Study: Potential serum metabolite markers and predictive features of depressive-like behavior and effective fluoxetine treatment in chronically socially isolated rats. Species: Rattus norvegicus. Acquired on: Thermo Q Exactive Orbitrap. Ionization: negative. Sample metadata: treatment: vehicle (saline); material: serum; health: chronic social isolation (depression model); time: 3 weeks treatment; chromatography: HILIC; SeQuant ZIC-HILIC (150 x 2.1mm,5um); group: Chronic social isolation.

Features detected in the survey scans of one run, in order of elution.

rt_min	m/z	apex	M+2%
16.57	100.0049	2.4e4	-
16.57	186.0463	1.4e4	-
16.57	68.0142	1.3e4	-
16.57	410.2118	8.7e3	-
16.57	240.9467	8.1e3	-
16.57	188.0571	8.0e3	-
16.63	189.1252	3.6e5	-
16.63	91.0293	2.3e5	-
16.63	236.0654	1.7e5	-
16.63	202.1203	1.6e5	-
16.63	342.1892	8.9e4	-
16.63	280.0912	7.7e4	-
16.63	127.0162	5.8e4	-
16.63	169.0759	5.8e4	-
16.63	151.0523	5.6e4	-
16.63	352.8534	2.6e4	-
16.63	309.0792	2.4e4	-
16.63	102.0288	1.8e4	-
16.63	194.0827	1.8e4	-
16.63	112.0166	1.6e4	-
16.63	233.1550	1.5e4	-
16.68	253.0554	1.2e5	-
16.68	89.0471	6.6e4	-
16.68	126.0209	4.0e4	-
16.68	149.0254	1.8e4	-
16.68	335.1572	1.8e4	-
16.68	112.0054	1.2e4	-
16.73	132.8690	2.0e5	-
16.73	174.0028	2.0e5	-
16.73	187.0087	1.4e4	-
16.73	77.0156	1.4e4	-
16.79	86.0002	1.6e5	-
16.79	155.8752	1.3e5	-
16.79	219.1353	1.0e5	-
16.79	157.8730	6.5e4	-
16.79	146.9842	4.0e4	-
16.79	197.9638	3.7e4	-
16.79	251.0773	3.1e4	-
16.79	121.0421	1.3e4	-
16.79	154.9972	1.1e4	-
